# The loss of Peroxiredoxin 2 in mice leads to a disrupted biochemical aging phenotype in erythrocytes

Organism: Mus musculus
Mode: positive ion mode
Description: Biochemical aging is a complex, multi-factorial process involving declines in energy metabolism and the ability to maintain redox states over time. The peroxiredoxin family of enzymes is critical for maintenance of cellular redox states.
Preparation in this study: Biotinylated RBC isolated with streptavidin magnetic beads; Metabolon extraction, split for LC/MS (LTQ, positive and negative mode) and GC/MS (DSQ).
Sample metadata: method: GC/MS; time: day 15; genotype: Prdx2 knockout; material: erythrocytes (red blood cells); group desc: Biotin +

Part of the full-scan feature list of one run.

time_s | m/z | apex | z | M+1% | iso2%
326 | 248.2 | 6.6e5 | 1 | 22 | 18
326 | 151.1 | 4.7e5 | 1 | 16 | 14
327 | 126.1 | 5.2e5 | 1 | 15 | -
328 | 71.1 | 3.5e5 | - | - | -
328 | 58.1 | 3.6e5 | - | - | -
333 | 86.2 | 9.3e5 | 1 | 8 | -
335 | 73.0 | 6.2e6 | 1 | 8 | -
335 | 221.1 | 3.5e6 | 1 | 21 | 13
335 | 225.1 | 1.7e6 | 1 | 26 | 17
335 | 147.1 | 1.1e6 | - | - | -
335 | 248.1 | 1.1e6 | 1 | 21 | 11
335 | 207.1 | 7.5e5 | 1 | 24 | 29
335 | 205.1 | 4.6e5 | - | - | -
335 | 224.2 | 4.0e5 | - | - | -
335 | 72.1 | 6.7e5 | - | - | -
335 | 77.0 | 6.1e5 | - | - | -
335 | 220.3 | 4.3e5 | - | - | -
338 | 73.0 | 1.1e7 | 1 | 7 | 5
338 | 198.1 | 5.5e6 | 1 | 6 | 5
338 | 72.1 | 1.3e6 | - | - | -
338 | 77.0 | 1.2e6 | - | - | -
338 | 192.1 | 6.4e5 | - | - | -
338 | 199.1 | 5.9e5 | - | - | -
338 | 56.1 | 5.4e5 | - | - | -
338 | 197.3 | 6.9e5 | - | - | -
339 | 148.1 | 3.6e5 | - | - | -
339 | 147.1 | 1.7e6 | - | - | -
339 | 174.2 | 4.0e5 | 1 | 16 | 22
339 | 151.1 | 4.0e5 | 1 | 20 | 16
343 | 100.1 | 6.5e5 | 1 | 11 | -
348 | 211.0 | 6.6e5 | 1 | 21 | 8
350 | 174.2 | 6.2e6 | 1 | 13 | 7
350 | 73.0 | 4.5e6 | 1 | 10 | 15
350 | 173.5 | 6.2e5 | - | - | -
350 | 253.2 | 5.8e5 | 1 | 20 | -
350 | 77.0 | 4.6e5 | - | - | -
350 | 173.1 | 4.4e5 | - | - | -
350 | 72.0 | 4.3e5 | - | - | -
358 | 210.2 | 1.4e6 | 1 | 10 | 3
358 | 70.1 | 7.7e5 | 1 | 12 | -
358 | 68.1 | 5.4e5 | - | - | -
358 | 181.2 | 5.1e5 | 1 | 17 | 5
358 | 82.1 | 4.8e5 | - | - | -
358 | 98.1 | 3.2e6 | 1 | 10 | -
358 | 84.1 | 9.1e5 | 1 | 11 | 10
358 | 69.1 | 8.2e5 | - | - | -
358 | 56.1 | 3.9e5 | - | - | -
358 | 97.1 | 3.7e5 | - | - | -
360 | 146.0 | 3.7e5 | - | - | -
360 | 147.1 | 1.7e6 | 1 | 17 | 8
360 | 189.1 | 1.0e6 | 1 | 17 | -
360 | 171.1 | 3.6e5 | - | - | -
364 | 86.1 | 3.5e5 | - | - | -
368 | 100.1 | 1.2e6 | 1 | 8 | 2
369 | 170.2 | 4.8e5 | 1 | 18 | -
372 | 132.0 | 7.8e5 | - | - | -
372 | 92.1 | 2.5e6 | 1 | 11 | 3
372 | 294.4 | 1.2e6 | - | - | -
372 | 162.2 | 8.6e5 | - | - | -
372 | 190.1 | 7.2e5 | - | - | -
372 | 146.0 | 6.0e5 | - | - | -
372 | 184.2 | 5.7e5 | 1 | 20 | 13
372 | 90.3 | 4.9e5 | - | - | -
372 | 65.1 | 4.7e5 | - | - | -
372 | 311.4 | 4.0e5 | - | - | -
372 | 122.9 | 3.9e5 | - | - | -
372 | 223.9 | 3.5e5 | - | - | -
372 | 299.1 | 1.4e8 | 1 | 24 | 13
372 | 73.0 | 5.8e7 | 1 | 8 | 6
372 | 298.0 | 1.8e7 | - | - | -
372 | 314.1 | 1.7e7 | 1 | 24 | 12
372 | 132.9 | 1.1e7 | 1 | 15 | -
372 | 211.0 | 1.1e7 | 1 | 13 | 7
372 | 283.1 | 8.5e6 | 1 | 24 | 14
372 | 207.1 | 7.7e6 | 1 | 22 | 21
372 | 193.0 | 5.9e6 | 1 | 24 | 23
372 | 147.1 | 5.8e6 | 1 | 16 | 12
372 | 191.0 | 5.5e6 | - | - | -
372 | 297.0 | 4.8e6 | - | - | -
372 | 91.1 | 3.7e6 | - | - | -
372 | 225.1 | 3.5e6 | 1 | 17 | 28
372 | 135.0 | 3.5e6 | - | - | -
372 | 296.2 | 3.0e6 | - | - | -
372 | 131.1 | 2.6e6 | - | - | -
372 | 71.9 | 2.4e6 | - | - | -
372 | 115.0 | 2.2e6 | - | - | -
372 | 59.1 | 2.1e6 | - | - | -
372 | 205.1 | 2.0e6 | - | - | -
372 | 77.0 | 1.8e6 | - | - | -
372 | 181.0 | 1.7e6 | 1 | 19 | -
372 | 313.1 | 1.7e6 | - | - | -
372 | 295.2 | 1.7e6 | - | - | -
372 | 192.1 | 1.6e6 | - | - | -
372 | 189.1 | 1.5e6 | - | - | -
372 | 119.1 | 1.5e6 | - | - | -
372 | 137.0 | 1.2e6 | 1 | 10 | 12
372 | 117.0 | 1.2e6 | - | - | -
372 | 221.1 | 1.1e6 | - | - | -
372 | 206.1 | 1.1e6 | - | - | -
372 | 121.0 | 1.1e6 | 1 | 16 | 23
